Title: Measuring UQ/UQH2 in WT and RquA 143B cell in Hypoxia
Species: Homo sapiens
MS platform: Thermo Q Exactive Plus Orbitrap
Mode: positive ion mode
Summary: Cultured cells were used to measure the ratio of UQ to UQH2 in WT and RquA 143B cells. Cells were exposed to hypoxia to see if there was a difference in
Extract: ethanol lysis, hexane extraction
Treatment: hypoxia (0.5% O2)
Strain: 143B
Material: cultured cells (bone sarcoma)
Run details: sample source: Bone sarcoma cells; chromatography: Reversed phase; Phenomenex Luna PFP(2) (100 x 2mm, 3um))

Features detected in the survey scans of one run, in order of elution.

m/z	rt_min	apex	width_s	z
846.649	1.73	7.0e4	8	-
787.303	1.73	6.3e4	2	-
653.550	1.73	7.8e4	14	-
888.559	1.73	5.5e4	9	-
738.546	1.73	5.1e4	11	-
853.679	1.73	4.3e4	9	-
835.600	1.74	1.0e5	7	-
889.551	1.74	4.0e4	1	-
858.599	1.74	6.6e4	18	-
761.038	1.74	4.0e4	9	-
765.588	1.74	8.2e4	1	-
829.693	1.74	7.4e4	14	-
852.682	1.74	7.3e4	2	-
654.557	1.75	4.1e4	19	1
817.695	1.76	1.7e5	1	-
714.539	1.76	7.9e4	31	-
903.565	1.76	3.9e4	3	-
704.530	1.76	1.6e5	1	-
801.675	1.76	1.5e5	2	-
786.903	1.76	9.3e4	5	-
841.700	1.76	5.0e4	11	-
805.553	1.76	3.9e4	1	-
725.531	1.77	5.4e4	16	-
760.875	1.77	1.7e5	26	-
854.567	1.77	6.1e4	6	-
906.599	1.77	4.9e4	7	-
761.215	1.77	4.3e4	6	-
889.563	1.78	4.2e4	1	-
765.579	1.78	8.5e4	1	-
704.521	1.78	1.7e5	1	-
765.589	1.78	7.0e4	1	-
791.622	1.79	1.6e5	6	-
828.538	1.79	9.1e4	8	-
843.735	1.79	8.3e4	2	-
893.682	1.79	4.4e4	4	-
860.515	1.79	4.9e4	3	-
889.571	1.79	4.0e4	2	-
849.661	1.79	4.9e4	2	-
860.500	1.79	4.8e4	1	-
801.667	1.80	1.6e5	10	-
